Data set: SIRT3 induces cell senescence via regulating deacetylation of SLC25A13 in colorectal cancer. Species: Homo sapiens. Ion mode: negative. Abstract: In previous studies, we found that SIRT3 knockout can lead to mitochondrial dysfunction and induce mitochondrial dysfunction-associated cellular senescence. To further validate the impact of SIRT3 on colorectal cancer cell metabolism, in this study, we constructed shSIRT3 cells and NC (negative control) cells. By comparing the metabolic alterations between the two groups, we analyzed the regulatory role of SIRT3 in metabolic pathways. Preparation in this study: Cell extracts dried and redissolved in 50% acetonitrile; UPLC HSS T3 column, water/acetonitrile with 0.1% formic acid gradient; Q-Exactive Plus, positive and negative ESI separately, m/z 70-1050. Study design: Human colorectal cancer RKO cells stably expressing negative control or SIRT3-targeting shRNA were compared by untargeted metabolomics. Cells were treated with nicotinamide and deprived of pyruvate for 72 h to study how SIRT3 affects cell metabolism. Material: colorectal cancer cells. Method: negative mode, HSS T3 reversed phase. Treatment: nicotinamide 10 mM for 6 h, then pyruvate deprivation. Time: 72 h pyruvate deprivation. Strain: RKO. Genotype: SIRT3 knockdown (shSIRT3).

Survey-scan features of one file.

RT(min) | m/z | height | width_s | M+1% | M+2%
2.62 | 312.9963 | 2.1e5 | 7 | - | -
2.62 | 144.0283 | 2.0e5 | 34 | - | -
2.62 | 311.0849 | 2.0e5 | 8 | - | -
2.63 | 234.9546 | 2.0e6 | 26 | 9 | -
2.63 | 181.0350 | 1.7e6 | 24 | - | -
2.63 | 272.9566 | 1.4e6 | 20 | - | -
2.63 | 253.9068 | 1.0e6 | 18 | - | -
2.63 | 233.0067 | 7.7e5 | 25 | - | -
2.63 | 275.9579 | 6.8e5 | 27 | - | -
2.63 | 247.9928 | 6.2e5 | 24 | - | -
2.63 | 632.5275 | 5.6e5 | 39 | - | -
2.63 | 96.8363 | 5.1e5 | 8 | - | -
2.63 | 126.0290 | 4.9e5 | 18 | - | -
2.63 | 260.9027 | 4.6e5 | 21 | - | -
2.63 | 319.9920 | 4.3e5 | 8 | - | -
2.63 | 300.9013 | 4.1e5 | 15 | - | -
2.63 | 108.0184 | 3.2e5 | 9 | - | -
2.63 | 231.0972 | 2.8e5 | 10 | - | -
2.63 | 244.0451 | 2.3e5 | 5 | - | -
2.63 | 384.9710 | 2.1e5 | 15 | - | -
2.63 | 262.8999 | 2.1e5 | 5 | - | -
2.63 | 365.9905 | 2.0e5 | 9 | - | -
2.63 | 183.9685 | 1.9e5 | 13 | - | -
2.65 | 279.9524 | 1.6e6 | 27 | - | -
2.65 | 325.9577 | 1.0e6 | 25 | - | -
2.65 | 284.9253 | 5.7e5 | 16 | - | -
2.65 | 286.9221 | 4.7e5 | 17 | - | -
2.65 | 764.0914 | 3.8e5 | 19 | - | -
2.65 | 372.9934 | 3.3e5 | 16 | - | -
2.65 | 431.9840 | 2.9e5 | 13 | - | -
2.65 | 251.0410 | 2.6e5 | 8 | - | -
2.65 | 634.5337 | 2.0e5 | 43 | - | -
2.65 | 135.0423 | 2.0e5 | 5 | - | -
2.66 | 115.0018 | 1.6e6 | 14 | - | -
2.66 | 96.8353 | 5.3e5 | 9 | - | -
2.66 | 289.0666 | 4.7e5 | 12 | - | -
2.66 | 275.8439 | 2.2e5 | 8 | - | -
2.66 | 238.9504 | 2.2e5 | 21 | - | -
2.66 | 297.9629 | 1.9e5 | 19 | - | -
2.68 | 127.0130 | 1.4e6 | 8 | - | -
